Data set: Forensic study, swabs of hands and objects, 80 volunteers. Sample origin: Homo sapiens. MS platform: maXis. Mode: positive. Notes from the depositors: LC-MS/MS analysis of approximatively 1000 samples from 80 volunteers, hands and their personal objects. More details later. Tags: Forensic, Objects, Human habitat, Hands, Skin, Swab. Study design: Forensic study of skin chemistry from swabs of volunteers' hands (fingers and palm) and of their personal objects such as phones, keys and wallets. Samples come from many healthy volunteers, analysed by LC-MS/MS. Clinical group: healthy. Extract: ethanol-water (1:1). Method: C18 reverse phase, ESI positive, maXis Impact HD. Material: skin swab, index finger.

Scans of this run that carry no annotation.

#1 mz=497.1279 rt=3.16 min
Ion m/z	INTENSITY
86.095	16
95.048	16
115.036	17
127.042	19
139.037	17
153.083	19
163.074	17
181.049	100
182.051	18
183.050	15
189.092	32
199.055	28
204.010	15
209.124	17
231.134	17
239.097	19
239.142	16
241.070	16
253.135	26
265.144	15
267.156	31
269.078	17
283.162	16
304.208	15
306.129	19
313.096	22
313.124	16
325.152	15
329.089	18
335.150	19
343.104	81
349.103	15
395.223	15
406.172	17
415.655	15
495.277	62

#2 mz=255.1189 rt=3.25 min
Ion m/z	INTENSITY
99.049	14
105.052	13
109.062	11
116.062	12
117.907	10
125.060	11
127.075	10
133.099	11
141.053	9
142.096	10
147.109	14
152.083	10
153.048	9
159.112	14
163.084	11
165.062	12
167.104	11
174.923	11
184.114	19
185.064	14
191.059	17
195.100	13
196.148	9
201.104	15
202.129	10
203.065	13
212.052	10
215.123	11
222.103	15
230.080	12
236.115	13
237.104	14
239.125	13
243.083	11
245.052	13
255.121	100

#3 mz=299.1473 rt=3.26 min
Ion m/z	INTENSITY
81.070	44
101.069	61
111.061	46
135.077	51
141.091	53
159.027	44
159.140	44
168.064	44
171.115	44
173.014	51
181.057	45
181.124	81
183.100	56
184.162	48
186.080	44
195.083	46
199.054	48
202.107	52
209.880	46
215.101	68
216.135	56
216.156	47
217.127	48
217.165	52
234.157	50
236.120	46
239.106	57
240.170	55
252.189	49
253.143	54
257.103	66
279.111	47
281.119	62
283.162	51
287.058	57
297.148	100

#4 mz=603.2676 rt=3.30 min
Ion m/z	INTENSITY
209.045	9
227.058	31
245.069	33
246.071	11
263.079	31
264.080	6
415.165	100
416.166	20
417.163	6
433.178	7

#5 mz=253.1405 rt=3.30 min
Ion m/z	INTENSITY
92.054	17
99.082	16
100.078	15
101.025	15
109.063	14
110.070	19
123.054	13
124.077	19
125.055	18
126.145	15
127.109	14
129.050	16
149.126	14
163.140	15
167.101	17
173.098	17
175.062	14
183.109	13
184.090	21
191.143	16
202.067	16
207.094	14
209.130	17
211.090	44
213.066	16
219.212	15
223.117	22
225.935	19
235.124	16
241.070	24
243.091	24
245.077	17
251.082	16
251.123	14
251.174	18
253.141	100

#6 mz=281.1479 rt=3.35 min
Ion m/z	INTENSITY
85.105	70
95.050	71
99.041	61
107.049	71
109.028	70
111.115	86
123.082	63
125.057	67
131.084	92
133.063	85
137.058	76
151.068	71
157.018	67
159.120	91
161.101	79
181.105	85
183.100	81
187.031	66
191.109	74
209.046	80
223.098	85
236.148	81
237.084	75
241.141	72
245.156	69
248.046	61
250.117	75
256.087	79
263.214	78
265.143	74
265.189	71
267.095	94
268.089	100
269.094	64
270.089	80
271.126	92

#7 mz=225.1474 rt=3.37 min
Ion m/z	INTENSITY
79.055	44
99.043	33
107.085	41
119.067	39
123.115	42
125.055	32
125.095	45
127.075	39
129.084	38
131.081	45
137.093	69
143.962	30
149.090	45
151.106	40
154.058	47
157.013	29
163.110	32
165.121	45
167.029	32
170.062	34
181.121	48
184.084	32
189.094	34
189.121	33
191.062	31
194.046	34
197.775	30
200.034	34
201.099	36
204.092	36
207.134	100
207.163	34
208.093	38
209.115	75
212.046	38
225.145	78

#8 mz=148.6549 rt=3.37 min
Ion m/z	INTENSITY
75.954	73
98.001	69
112.116	100
123.109	86
129.971	65
130.004	73
131.996	77
133.124	72
140.141	72
140.162	42
146.026	58

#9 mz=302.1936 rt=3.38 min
Ion m/z	INTENSITY
97.068	29
104.105	32
109.067	50
112.083	30
127.118	36
141.055	28
162.952	37
163.111	31
167.040	32
167.081	36
167.117	31
170.152	100
171.155	49
179.022	39
184.141	35
188.087	31
192.107	31
198.183	32
202.118	31
207.136	28
209.117	32
213.055	36
223.138	32
227.134	54
249.152	56
250.145	37
258.082	39
265.127	32
267.105	30
267.158	84
267.195	30
268.161	43
283.078	29
283.121	28
292.146	35
300.210	35

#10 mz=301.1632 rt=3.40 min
Ion m/z	INTENSITY
95.050	42
102.094	51
111.087	42
123.078	39
127.077	37
141.148	38
145.054	38
153.087	39
159.057	39
170.147	41
177.049	41
178.079	37
184.038	36
184.160	36
185.132	43
187.098	39
187.123	43
193.141	100
195.067	43
202.102	75
205.150	40
209.153	39
216.133	36
217.084	38
223.126	43
231.125	37
237.083	46
239.102	37
245.121	37
247.064	38
250.148	37
259.077	48
272.161	38
281.188	37
283.158	40
301.164	98

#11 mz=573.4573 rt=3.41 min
Ion m/z	INTENSITY
184.169	100
185.171	16
287.232	43
288.236	12
573.457	15

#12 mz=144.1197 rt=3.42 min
Ion m/z	INTENSITY
84.958	16
93.032	12
100.075	16
100.088	16
114.094	30
117.069	13
122.013	9
122.094	21
125.058	7
126.087	14
127.985	15
128.106	44
128.140	17
129.091	19
129.143	3
129.967	6
139.969	9
140.104	30
142.059	17
142.122	17
144.119	100
